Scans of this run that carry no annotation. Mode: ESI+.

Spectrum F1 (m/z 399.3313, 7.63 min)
81.0731;46
95.0876;123
97.1051;47
107.0877;44
109.0623;74
115.9615;116
121.1003;44
131.9784;61
133.9693;98
137.0598;999
137.1343;97
147.1192;60
149.0927;65
151.0775;85
161.0586;48
161.1342;42
163.0756;276
163.1147;48
175.0702;79
177.0904;595
178.0958;81
189.0924;41
191.1063;257
205.1217;63
210.9180;45
230.9944;46
245.9372;57
246.9203;41
247.9313;55
248.9188;50
313.1830;43
331.9553;67
334.9646;43
336.9465;56
375.9552;60
399.3362;422

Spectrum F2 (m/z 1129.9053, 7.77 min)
195.1371;46
209.1523;46
245.2266;55
249.1863;64
323.2748;129
341.2834;234
342.2857;67
359.2933;999
360.2964;263

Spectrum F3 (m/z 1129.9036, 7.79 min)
149.1316;49
163.1491;41
177.1626;49
195.1374;52
235.1689;41
245.2241;52
249.1857;52
263.2010;68
323.2738;139
341.2844;284
342.2878;64
359.2935;999
360.2968;287
361.2996;41

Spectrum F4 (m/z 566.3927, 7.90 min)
165.0911;999
166.0951;108
177.0900;44
205.1216;53
427.3549;103

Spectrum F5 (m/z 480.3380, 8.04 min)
149.0936;63
165.0907;214
239.1312;80
257.1430;229
275.1528;999
276.1538;129
293.1624;85
407.2749;47

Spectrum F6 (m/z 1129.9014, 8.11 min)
323.2730;48
341.2831;140
359.2939;999
360.2973;253

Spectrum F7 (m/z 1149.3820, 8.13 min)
163.1473;62
177.1648;43
195.1401;49
209.1549;49
249.1859;44
263.1999;50
341.2827;132
357.2808;93
359.2947;999
360.2980;267
399.2870;868
400.2908;156
557.4080;59
557.9150;50
755.5275;390
756.5305;212
757.5369;77
773.5381;201
774.5406;99
775.5395;41
791.5499;43
1113.8102;59
1114.8174;63

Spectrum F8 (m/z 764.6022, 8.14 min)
135.1160;50
149.1337;92
163.1468;75
177.1652;45
195.1369;61
209.1529;48
217.1943;44
249.1832;59
263.2006;53
323.2755;56
341.2831;142
359.2938;714
360.2981;173
381.2756;177
399.2857;999
400.2891;238

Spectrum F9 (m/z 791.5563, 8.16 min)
359.2933;112
397.2429;47
399.2885;235
400.2861;78
413.2967;46
415.2531;223
416.2565;57
431.3136;189
433.2628;555
434.2719;103
451.2147;82
451.2729;999
452.2731;173
453.2859;60
455.3123;80
791.5472;337

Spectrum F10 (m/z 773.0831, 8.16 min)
359.2928;145
399.2874;999
400.2894;137
415.2534;92
416.2556;56
433.2618;103
451.2747;42
755.5270;71
756.5243;55
771.4901;42

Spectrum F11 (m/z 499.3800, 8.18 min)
98.9856;36
135.0815;18
155.0099;47
156.0157;22
156.0643;31
163.0167;19
174.0756;44
180.1062;23
184.0726;114
187.0386;18
227.1011;25
268.1750;19
287.1007;19
289.0736;19
321.2787;20
335.2553;27
339.2289;25
397.2431;44
398.2352;23
415.2068;19
415.2519;181
416.2526;24
418.3124;19
428.3336;19
433.2605;214
434.2666;24
451.2729;185
452.2789;32
455.2957;26
467.3506;19
469.3634;340
470.3626;75
471.3676;20
496.3486;34
497.3568;107
499.3734;999

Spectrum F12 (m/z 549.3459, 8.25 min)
180.1028;171
229.1711;41
255.1479;47
257.1653;999
258.1674;160
422.2447;74

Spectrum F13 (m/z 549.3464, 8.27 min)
180.1028;124
257.1648;999
258.1698;170
422.2437;80

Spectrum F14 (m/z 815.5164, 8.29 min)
155.0692;30
159.1201;25
165.0877;36
169.0302;22
187.0244;21
189.1521;20
231.1226;25
233.1458;23
251.0911;26
253.1047;22
279.1566;20
284.0426;21
289.2502;21
299.1363;27
300.1068;21
313.1143;20
326.3039;24
338.1965;22
352.3019;21
363.3277;21
367.1740;19
372.1321;19
386.0815;21
399.1989;21
406.4121;21
420.9912;23
472.3474;24
515.2927;25
517.3906;25
552.5349;195
553.5332;108
582.2421;26
635.6719;21
690.2101;24
801.3323;20
815.5103;999

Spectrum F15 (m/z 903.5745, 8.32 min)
95.0910;17
173.0753;16
184.0741;15
187.1073;17
192.0062;13
204.0570;19
213.1089;13
283.0844;20
303.2863;13
306.0907;13
323.0730;13
331.0723;23
349.1635;27
357.2447;17
387.0422;15
429.3144;14
441.1526;13
445.1287;13
451.3255;21
455.3092;27
457.1973;23
457.3110;14
458.3334;14
469.2234;17
470.3607;21
471.3419;133
472.2005;17
472.3367;15
490.1302;13
491.2860;17
497.3227;15
502.2701;14
504.1453;13
622.0322;21
636.1351;14
903.5629;999

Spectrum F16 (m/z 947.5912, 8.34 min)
99.0442;24
103.0793;25
105.0580;25
128.0840;27
173.0856;46
194.1247;23
202.9674;21
265.0752;24
300.6765;25
323.2614;24
341.2993;26
343.0106;22
413.3728;24
421.3505;25
428.1307;25
447.2526;23
453.1764;24
470.3333;26
471.3361;59
479.2527;25
497.3198;30
497.3705;32
498.3612;47
499.2441;23
499.3264;25
504.2997;22
523.3358;32
572.2237;22
572.3294;23
583.2443;28
655.3072;28
698.3246;24
712.0280;25
751.3893;22
759.9141;23
947.5901;999

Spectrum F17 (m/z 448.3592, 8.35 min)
149.0958;71
150.0675;40
151.0759;999
152.0805;152
165.0919;43
177.0917;58
189.0952;65
191.1063;403
192.1078;46
205.1243;58
255.2156;40
412.3379;67
413.3495;52

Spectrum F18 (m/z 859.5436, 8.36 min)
134.0936;10
142.0336;6
146.0951;6
147.0658;6
194.9997;6
209.1607;5
231.1423;5
241.2634;5
253.0588;6
273.2126;5
279.1600;6
287.1534;6
292.2372;6
305.1064;6
305.2286;6
355.2120;6
371.1554;6
423.3240;7
424.2762;8
425.2194;5
427.1509;6
429.3298;14
431.3455;6
433.3247;6
439.2665;5
471.3418;8
486.2404;6
498.2049;5
499.3521;6
630.4025;5
633.4326;6
638.5125;6
648.8663;5
712.4043;5
857.5242;7
859.5361;999

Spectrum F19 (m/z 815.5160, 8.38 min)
326.3074;9
380.2205;11
381.1882;5
381.2252;6
397.2692;11
441.3207;9
443.3372;6
487.3752;6
552.5325;37
553.5315;14
669.4105;6
813.4246;8
815.5098;999

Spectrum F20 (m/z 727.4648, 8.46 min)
87.0095;7
117.0870;5
130.0409;5
151.0363;5
159.1174;6
161.1330;5
174.0516;5
202.1195;5
213.0477;5
245.1303;6
251.1555;5
252.0718;7
259.1081;7
262.1616;6
263.1134;5
325.1626;6
327.1255;6
327.1841;5
331.1629;6
339.1900;5
353.2003;7
353.2667;6
357.2765;8
369.1748;5
382.1674;5
429.2374;6
431.2507;8
445.2189;6
448.2213;10
449.2568;11
527.3549;6
538.5090;5
617.6352;5
725.3925;6
727.4575;999

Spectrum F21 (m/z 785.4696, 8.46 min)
109.0909;6
153.1267;7
177.0936;7
184.0767;12
276.2524;6
284.0287;8
294.1151;7
310.2348;7
316.1411;6
362.1488;6
383.2469;7
409.2587;8
411.2498;8
412.1392;6
412.2119;6
413.2319;19
415.2405;6
431.2418;30
432.2519;10
449.2569;88
450.2604;11
472.2753;8
473.1169;6
481.3660;6
484.2299;6
488.3812;9
493.3320;6
548.2887;6
684.4391;9
726.8429;6
727.3372;7
727.4661;19
728.4671;10
783.4586;6
783.5259;9
785.4641;999

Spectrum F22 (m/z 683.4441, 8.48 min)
99.0444;476
131.0548;413
134.0488;403
138.1002;389
140.0704;480
149.1362;456
211.1415;380
216.1008;533
234.9962;524
245.1121;403
268.3055;437
293.1259;437
293.2291;389
321.2447;384
328.1868;394
331.2505;384
334.0255;456
336.1639;418
347.1381;389
349.1859;456
350.2085;557
367.0040;399
385.2375;456
389.3276;524
396.2994;437
411.2695;644
421.2043;476
451.2257;447
454.2480;384
500.2556;538
500.7885;423
583.1719;432
597.3254;999
598.2408;380
629.3235;442
657.2237;399

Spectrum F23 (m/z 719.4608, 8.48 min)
103.0377;625
131.0763;141
133.0896;270
147.0789;174
148.0512;134
149.0977;420
209.1171;228
219.0950;145
219.1173;147
219.2085;122
227.1761;129
235.1151;199
247.1585;171
247.2041;999
248.2128;165
255.1280;137
261.2560;151
282.2209;189
287.0839;137
291.2318;765
292.2380;161
295.0772;127
315.9471;127
333.2406;150
335.2594;157
345.1937;144
361.2779;122
387.1411;133
445.1894;124
487.2958;126
522.2593;140
622.0261;196
633.1675;123
687.3521;127
716.3870;140
717.3945;133

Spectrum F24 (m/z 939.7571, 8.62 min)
339.2206;167
357.2303;478
358.2341;86
375.2418;116
639.4857;999
640.4887;379
641.4926;86

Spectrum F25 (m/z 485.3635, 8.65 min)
106.0685;27
110.0666;25
119.0877;28
151.0754;22
158.0757;24
165.0902;60
173.1419;22
182.1198;23
187.0473;23
187.0697;39
201.1684;49
203.0776;24
215.1472;28
235.1736;29
243.1467;23
266.0162;22
275.0403;34
281.1747;22
321.2748;184
322.2771;30
323.0820;30
337.1757;24
339.2249;38
357.2297;27
374.0766;25
391.3386;22
395.3409;22
398.3084;22
408.3431;27
424.2389;23
424.2979;22
467.3240;41
482.3726;39
483.2701;37
483.3114;25
485.3612;999

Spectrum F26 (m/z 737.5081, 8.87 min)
161.1322;45
183.0845;42
187.0397;147
188.0390;85
191.1095;45
196.0987;47
209.0895;53
227.0009;41
246.9945;47
277.2189;43
321.2415;150
322.2470;80
354.2046;51
355.2096;45
363.2784;85
387.1794;42
395.2517;67
401.2087;44
418.2043;49
425.1562;52
436.3394;95
437.2041;56
437.3387;41
438.2008;52
441.2056;53
441.2588;101
441.3355;75
442.2230;45
442.2624;61
466.3327;46
485.3550;101
504.1949;41
537.2760;49
569.2926;43
622.0281;46
737.5020;999

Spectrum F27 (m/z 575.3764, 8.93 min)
129.9690;15
137.0513;17
147.1209;19
151.0704;18
154.0846;14
160.8598;14
161.1344;16
169.0873;15
179.0386;16
216.0798;21
221.1373;14
222.2326;13
237.0603;14
254.1098;15
257.0403;19
263.2313;14
265.1784;13
277.0757;14
280.9657;14
291.1283;21
302.0852;14
306.1105;14
316.0276;14
318.1130;15
335.2191;16
336.8549;14
341.2236;15
355.1787;13
451.1734;13
481.2105;13
517.3691;100
518.3663;16
568.2878;17
573.4813;16
575.3755;999

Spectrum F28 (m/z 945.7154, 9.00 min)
483.3531;48
484.3517;999
485.3582;914
486.3618;167

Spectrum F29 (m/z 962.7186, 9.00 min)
321.2790;43
484.3516;999
485.3570;441
486.3602;79
497.3214;92
498.3462;45
499.3285;77
499.3765;47
500.3322;45
501.2546;57
501.3551;515
502.3559;195
503.3283;51

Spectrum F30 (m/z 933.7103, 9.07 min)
337.2044;77
355.2152;278
356.2187;51
373.2259;85
635.4539;999
636.4573;369
637.4605;82

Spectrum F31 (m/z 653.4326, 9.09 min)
189.0058;62
203.0226;60
215.0586;227
217.0530;57
271.0842;163
273.0802;81
284.0927;76
289.0954;119
297.1000;44
299.1136;79
351.1620;49
353.1762;165
354.1802;45
355.1788;104
357.1748;56
370.1916;47
371.1882;999
372.1917;229
373.1885;497
374.1906;108
375.1848;166
391.1992;78
651.4241;63
653.4284;87

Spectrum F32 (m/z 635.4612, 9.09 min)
337.2051;214
338.2076;44
355.2154;999
356.2184;172
373.2264;363
374.2285;55
635.4522;157

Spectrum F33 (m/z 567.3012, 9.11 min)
109.1000;29
123.1198;26
133.1003;27
136.1186;30
137.0563;36
165.0905;50
168.0120;24
205.0957;22
208.1410;21
209.0482;22
253.0538;33
259.0414;22
267.1191;39
267.1570;34
271.0876;26
305.1054;22
355.2153;25
356.2148;25
363.1823;22
369.2367;24
374.2394;23
408.2309;24
421.1749;26
423.1131;23
481.3392;22
483.3068;22
502.3189;29
508.2986;39
509.2805;30
525.3087;22
532.3029;22
549.2826;23
552.1932;28
565.2564;25
565.3758;44
567.2933;999

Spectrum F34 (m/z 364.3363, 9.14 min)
125.0576;43
127.0229;42
140.0789;41
195.0920;43
221.0534;48
221.1325;43
241.1106;40
251.0612;47
255.1241;44
263.1994;64
273.1428;40
280.3034;62
283.2022;53
294.3154;999
295.3241;232
333.2110;43
336.3400;89
337.2106;43
337.3318;47
339.2120;43
362.3549;64
364.3341;711

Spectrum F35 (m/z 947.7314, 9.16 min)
484.3513;910
485.3583;999
486.3617;259
487.3655;43

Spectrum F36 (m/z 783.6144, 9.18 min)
484.3518;382
485.3591;999
486.3618;326
487.3687;53

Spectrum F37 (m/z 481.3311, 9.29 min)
165.0916;999
166.0955;106
205.1217;56
317.2457;126
321.2775;324
481.3314;233

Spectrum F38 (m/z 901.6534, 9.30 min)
113.0816;47
165.0884;45
228.7522;42
232.1212;51
275.2002;68
276.1989;64
321.2745;42
400.4001;44
422.1664;45
428.3649;69
434.3079;51
435.3221;56
437.2022;157
438.2014;59
438.2682;377
439.2820;889
440.2867;170
441.2169;100
441.2921;53
457.3327;41
481.1340;43
483.3430;56
484.3486;358
485.3589;999
486.3619;258
487.3800;61
558.3803;47
716.5203;41
724.4426;42
727.4707;43
755.1287;47

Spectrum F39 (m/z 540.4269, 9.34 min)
84.0807;67
102.0937;104
123.1152;133
135.1177;53
184.0742;165
187.1105;43
267.1358;42
283.2202;42
283.2618;445
284.2607;63
295.1615;48
311.2897;58
340.3214;999
341.3265;255
342.3250;48
355.3268;45
366.3387;80
540.4277;179

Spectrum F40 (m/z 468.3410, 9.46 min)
123.0820;41
151.0764;999
152.0801;123
173.0607;52
177.0891;116
189.0956;53
191.1078;261
205.1244;72
207.0365;45
213.0869;71
217.1244;88
221.1187;83
225.0403;47
231.1391;56
235.1575;60
243.0536;81
310.1948;71
321.2745;283
371.0752;54
389.0861;56
431.3481;45
432.3485;50

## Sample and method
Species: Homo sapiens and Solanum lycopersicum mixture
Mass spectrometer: maXis
Extract: 70/30 methanol/water, SPE Oasis HLB
Material: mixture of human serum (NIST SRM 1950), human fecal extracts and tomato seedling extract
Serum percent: 25
Project: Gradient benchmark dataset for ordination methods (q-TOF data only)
